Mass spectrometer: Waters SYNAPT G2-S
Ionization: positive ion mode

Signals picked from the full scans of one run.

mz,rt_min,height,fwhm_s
291.8573,22.14,2.6e2,28
207.9047,22.14,2.6e2,75
457.7958,22.14,2.4e2,62
341.8407,22.14,2.1e2,59
388.8493,22.14,2.0e2,36
212.9195,22.14,1.7e2,56
230.8906,22.19,4.9e2,100
552.7461,22.19,3.3e2,123
408.8271,22.19,3.0e2,56
219.9339,22.19,2.8e2,31
304.8950,22.19,2.6e2,87
262.9225,22.19,2.6e2,96
251.8690,22.19,2.4e2,39
278.8973,22.19,1.9e2,59
314.8779,22.27,5.2e2,21
479.7458,22.27,3.4e2,39
347.8458,22.27,3.3e2,105
408.7873,22.27,2.7e2,33
401.8157,22.27,2.7e2,28
266.9174,22.27,2.5e2,64
312.8386,22.27,2.3e2,39
351.8306,22.27,2.1e2,48
425.8287,22.27,1.7e2,48
310.8683,22.33,3.4e2,95
235.8745,22.33,3.1e2,52
217.8955,22.33,2.9e2,23
462.7719,22.33,2.6e2,90
280.9079,22.33,2.5e2,31
324.8286,22.33,2.5e2,36
379.8173,22.33,2.2e2,52
350.8198,22.33,2.2e2,28
328.8689,22.33,2.0e2,33
270.9772,22.33,1.6e2,20
210.9321,22.33,1.5e2,44
369.8267,22.41,3.9e2,24
376.8518,22.41,2.7e2,107
464.7785,22.41,2.6e2,72
411.7575,22.41,2.5e2,60
492.7397,22.41,1.6e2,28
262.8577,22.47,6.5e2,24
280.8692,22.47,4.3e2,96
370.8389,22.47,4.2e2,48
346.8500,22.47,3.2e2,31
216.9418,22.47,2.6e2,100
357.8076,22.47,2.6e2,28
362.8803,22.47,2.4e2,31
345.8485,22.47,2.3e2,59
427.7659,22.47,1.8e2,28
316.8679,22.47,1.7e2,33
304.8848,22.47,1.5e2,39
297.9059,22.47,1.2e2,48
194.1161,22.52,7.1e2,28
258.8876,22.52,5.0e2,100
331.8446,22.52,4.8e2,36
257.1469,22.52,4.5e2,107
386.8408,22.52,3.9e2,56
136.9318,22.52,3.7e2,67
401.7983,22.52,3.1e2,51
241.8922,22.52,1.9e2,52
169.9336,22.52,1.2e2,48
286.9197,22.60,3.8e2,136
302.0752,22.60,3.3e2,39
246.8607,22.60,2.5e2,75
387.8334,22.60,2.5e2,75
474.7694,22.60,2.2e2,64
281.8617,22.60,1.8e2,31
302.8424,22.60,1.8e2,44
268.8733,22.60,1.8e2,52
377.8535,22.60,1.4e2,31
218.8670,22.66,4.9e2,56
297.8359,22.66,4.2e2,44
246.8869,22.66,3.7e2,36
188.9371,22.66,2.5e2,60
438.8275,22.66,1.7e2,33
296.9053,22.74,6.3e2,88
329.8390,22.74,4.0e2,28
234.8595,22.74,3.4e2,120
394.7890,22.74,2.9e2,36
340.8454,22.74,2.9e2,41
375.8125,22.74,2.5e2,56
407.7876,22.74,2.4e2,120
445.7984,22.74,2.2e2,41
340.8067,22.74,1.3e2,49
375.8518,22.79,4.0e2,36
267.8795,22.79,3.5e2,28
194.9071,22.79,3.4e2,24
397.8301,22.79,3.0e2,108
264.8975,22.79,2.6e2,43
219.0562,22.79,2.4e2,39
405.8451,22.79,2.3e2,52
260.8856,22.79,2.1e2,84
281.1014,22.79,1.7e2,31
320.8563,22.79,1.6e2,33
287.8781,22.79,1.5e2,31
429.2350,22.87,3.0e2,52
430.9166,22.87,2.8e2,28
456.7631,22.87,2.8e2,52
461.7702,22.87,2.8e2,33
283.8848,22.87,1.5e2,72
407.7817,22.87,1.4e2,43
399.8048,22.93,5.4e2,20
309.8521,22.93,3.5e2,52
477.7751,22.93,3.0e2,69
174.9368,22.93,2.5e2,20
326.8321,22.93,2.4e2,36
252.8734,22.93,2.2e2,31
407.8303,22.93,2.0e2,43
319.8604,22.93,2.0e2,56
194.1187,22.99,1.2e3,44
162.9371,22.99,4.8e2,56
229.1398,22.99,4.0e2,15
252.9057,22.99,3.2e2,23
251.8711,22.99,2.9e2,59
543.7496,22.99,1.6e2,28
209.9279,23.07,8.3e2,108
230.8877,23.07,4.8e2,39
335.8578,23.07,4.5e2,20
360.8888,23.07,4.4e2,39
664.1646,23.07,3.1e2,44
336.8628,23.07,2.9e2,84
273.8926,23.07,2.9e2,72
157.8974,23.07,2.6e2,48
341.8305,23.07,2.6e2,24
319.8456,23.07,2.4e2,44
484.7644,23.07,2.1e2,28
429.7771,23.07,1.9e2,23
330.8734,23.07,1.6e2,48
301.8433,23.12,3.9e2,36
217.8573,23.12,3.4e2,36
196.9148,23.12,3.0e2,44
123.0559,23.12,2.9e2,92
316.8715,23.12,2.7e2,44
263.8705,23.12,2.5e2,56
223.9077,23.12,2.3e2,36
272.8859,23.12,1.5e2,41
270.9078,23.20,4.0e2,75
251.8995,23.20,3.4e2,20
375.8441,23.20,3.3e2,39
447.8065,23.20,3.1e2,111
397.8328,23.20,2.9e2,105
411.7969,23.20,2.4e2,52
419.7760,23.20,2.3e2,48
376.8603,23.20,2.0e2,56
241.8810,23.26,4.7e2,95
309.8680,23.26,4.4e2,92
485.7950,23.26,3.2e2,24
485.7648,23.26,2.5e2,24
418.7743,23.26,2.4e2,60
370.0509,23.26,2.3e2,48
441.3009,23.26,1.5e2,20
324.8293,23.34,4.4e2,24
296.9093,23.34,3.5e2,24
386.8030,23.34,2.8e2,56
403.8085,23.34,2.3e2,103
368.8280,23.34,2.2e2,28
425.7882,23.34,2.0e2,33
149.9066,23.39,8.6e2,60
347.8527,23.39,5.1e2,108
235.8757,23.39,2.6e2,41
224.1286,23.39,2.6e2,75
244.9101,23.39,2.3e2,39
394.7912,23.39,2.1e2,23
268.8800,23.39,1.9e2,48
376.8443,23.39,1.9e2,48
467.8195,23.39,1.6e2,36
339.8373,23.45,6.4e2,23
258.8847,23.45,3.5e2,84
425.7953,23.45,2.2e2,79
270.9760,23.45,1.9e2,51
137.9643,23.45,1.8e2,39
509.7738,23.45,1.7e2,28
305.8677,23.45,1.5e2,28
385.8465,23.53,7.3e2,48
375.8500,23.53,4.6e2,56
207.9043,23.53,3.1e2,72
434.7819,23.53,3.1e2,116
385.8023,23.53,2.5e2,100
457.7699,23.53,2.5e2,87
537.7734,23.53,1.4e2,44
245.8933,23.59,7.0e2,100
311.8390,23.59,5.0e2,56
269.8756,23.59,4.0e2,16
173.8698,23.59,3.0e2,20
276.9084,23.59,2.9e2,64
291.8573,23.59,2.8e2,33
213.9212,23.59,2.2e2,24
152.9796,23.59,2.1e2,92
462.7776,23.59,1.9e2,36
361.8190,23.59,1.8e2,48
346.8485,23.59,1.6e2,28
367.8247,23.67,4.1e2,24
241.8864,23.67,3.9e2,56
297.8402,23.67,3.2e2,33
501.7648,23.67,3.1e2,21
355.0699,23.67,2.9e2,215
252.8748,23.67,2.6e2,23
325.8294,23.67,2.6e2,72
387.8452,23.67,2.1e2,51
355.8006,23.67,1.7e2,23
403.7982,23.67,1.6e2,28
